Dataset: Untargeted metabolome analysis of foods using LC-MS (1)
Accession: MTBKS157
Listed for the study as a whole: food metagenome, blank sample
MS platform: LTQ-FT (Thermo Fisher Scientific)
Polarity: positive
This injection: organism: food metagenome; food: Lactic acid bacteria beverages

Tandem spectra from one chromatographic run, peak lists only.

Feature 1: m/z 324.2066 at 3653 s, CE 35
212.1102[44]
268.2148[1000]

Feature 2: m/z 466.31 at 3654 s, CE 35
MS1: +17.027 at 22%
247.2965[16]
329.7811[52]
372.7722[14]
402.7440[27]
412.4482[244]
415.4088[38]
430.3105[1000]
448.2347[918]
449.0641[69]

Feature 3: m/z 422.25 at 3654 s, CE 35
149.1590[1000]
337.2051[757]
347.2540[521]
351.3871[733]
355.3172[821]
364.4273[532]
369.0393[631]
386.1755[776]
404.1891[885]
405.2948[735]

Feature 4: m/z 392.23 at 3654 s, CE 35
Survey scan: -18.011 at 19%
149.0149[1000]
150.0055[325]
257.1317[274]
280.2268[397]
293.2879[235]
329.3759[312]
337.2895[189]
357.0571[213]
361.1295[379]
374.4449[587]

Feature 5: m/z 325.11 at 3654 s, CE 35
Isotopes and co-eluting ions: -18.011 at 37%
212.1615[33]
268.1487[1000]
269.2422[263]
288.8735[20]
307.2394[61]

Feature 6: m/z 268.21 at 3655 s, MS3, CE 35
212.0748[1000]
252.1421[45]

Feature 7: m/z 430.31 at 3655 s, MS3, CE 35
171.9827[17]
318.0802[12]
319.1323[34]
337.2408[85]
370.3893[28]
394.5940[10]
412.4416[1000]

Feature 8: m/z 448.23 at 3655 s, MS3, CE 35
355.4408[60]
368.5194[44]
373.5385[61]
388.2103[48]
412.4225[290]
430.2469[1000]

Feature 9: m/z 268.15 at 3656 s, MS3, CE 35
212.0877[1000]
212.7784[10]
252.2020[80]

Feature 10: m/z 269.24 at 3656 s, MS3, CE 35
119.9485[27]
122.0352[28]
149.9957[10]
212.4211[408]
213.1625[1000]
250.9162[29]
252.9626[74]

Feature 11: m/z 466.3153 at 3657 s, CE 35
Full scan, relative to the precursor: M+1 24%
355.2755[35]
373.2696[36]
402.4364[14]
412.3062[172]
430.2849[739]
448.1416[1000]
453.0561[22]

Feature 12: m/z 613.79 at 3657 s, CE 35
252.2406[1000]
408.4172[276]
454.4234[302]
510.9948[720]
577.2654[597]
583.0612[736]
594.6809[604]
595.3514[361]
596.1710[635]
601.6844[364]

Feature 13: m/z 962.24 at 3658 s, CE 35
529.4700[794]
914.6839[1000]
941.5450[757]

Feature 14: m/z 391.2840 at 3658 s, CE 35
148.9510[840]
155.0551[500]
167.0883[308]
167.8204[141]
279.0783[510]
279.8685[1000]
343.2428[405]
374.1767[464]
375.1560[360]
383.6613[343]

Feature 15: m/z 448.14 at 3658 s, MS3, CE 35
355.3436[53]
373.3408[96]
412.2883[464]
420.6232[12]
430.2816[1000]

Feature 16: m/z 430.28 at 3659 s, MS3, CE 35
319.4853[30]
337.3765[124]
356.0046[25]
412.3996[1000]

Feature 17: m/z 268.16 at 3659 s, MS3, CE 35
166.1682[11]
184.1380[11]
212.0553[1000]
252.1824[79]

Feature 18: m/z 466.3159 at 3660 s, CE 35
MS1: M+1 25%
166.8119[21]
275.0504[12]
338.7603[51]
355.4002[50]
373.4518[151]
412.3421[254]
430.3425[731]
431.1430[22]
435.4160[11]
448.1874[1000]

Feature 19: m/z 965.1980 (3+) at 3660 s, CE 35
925.8952[130]
1918.0065[105]
1935.1555[156]
1949.0280[165]
1960.2501[83]
1973.0231[67]
1979.2535[111]
1989.3059[68]
1993.5525[67]
1998.0896[1000]

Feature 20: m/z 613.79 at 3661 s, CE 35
331.2619[503]
525.3074[170]
543.7797[245]
567.4583[301]
578.0977[1000]
596.4998[583]
599.5096[751]

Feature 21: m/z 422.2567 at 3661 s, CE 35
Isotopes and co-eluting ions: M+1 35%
146.8873[192]
331.9399[382]
355.3282[321]
369.2360[597]
377.2747[276]
379.2146[204]
387.2193[573]
388.7658[251]
391.0130[482]
404.1722[1000]

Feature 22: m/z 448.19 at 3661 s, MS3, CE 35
309.4423[20]
337.3580[57]
355.3795[96]
373.3355[46]
385.4868[12]
400.0990[21]
412.3863[372]
430.2639[1000]
430.8678[33]

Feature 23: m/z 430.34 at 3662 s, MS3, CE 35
337.3854[79]
400.1458[33]
412.3765[1000]

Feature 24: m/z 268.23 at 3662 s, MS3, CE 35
166.1935[17]
212.1593[1000]
252.1171[48]

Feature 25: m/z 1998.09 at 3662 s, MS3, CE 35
1906.3403[302]
1910.8313[154]
1934.0894[134]
1962.2002[182]
1970.9773[141]
1973.8733[177]
1981.4871[94]
1986.4275[402]
1994.2703[1000]
1995.8501[101]

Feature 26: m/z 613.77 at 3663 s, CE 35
307.1672[477]
450.8613[530]
503.1707[743]
506.0993[504]
507.4590[469]
513.4180[879]
515.2883[442]
545.0405[595]
595.0555[562]
596.3350[1000]

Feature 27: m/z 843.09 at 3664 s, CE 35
552.4366[321]
619.9131[349]
670.1354[260]
758.2481[380]
778.9680[836]
820.7124[284]
824.3523[1000]
825.8547[261]

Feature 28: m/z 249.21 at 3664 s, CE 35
101.0180[42]
169.8575[22]
173.0158[1000]
188.8794[23]
190.9831[32]
192.8306[25]
203.0994[22]
207.0963[65]
231.0544[237]
232.2311[25]

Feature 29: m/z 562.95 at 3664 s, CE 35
318.3890[178]
332.7597[119]
396.4695[345]
454.2726[357]
466.8891[227]
505.6728[700]
513.2873[575]
519.7392[169]
527.1807[206]
545.4257[1000]

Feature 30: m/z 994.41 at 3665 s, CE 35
477.1034[120]
582.7562[156]
704.3727[192]
818.2281[174]
842.0793[401]
853.7115[163]
934.2296[1000]
940.2146[785]
966.0609[184]
976.1909[254]
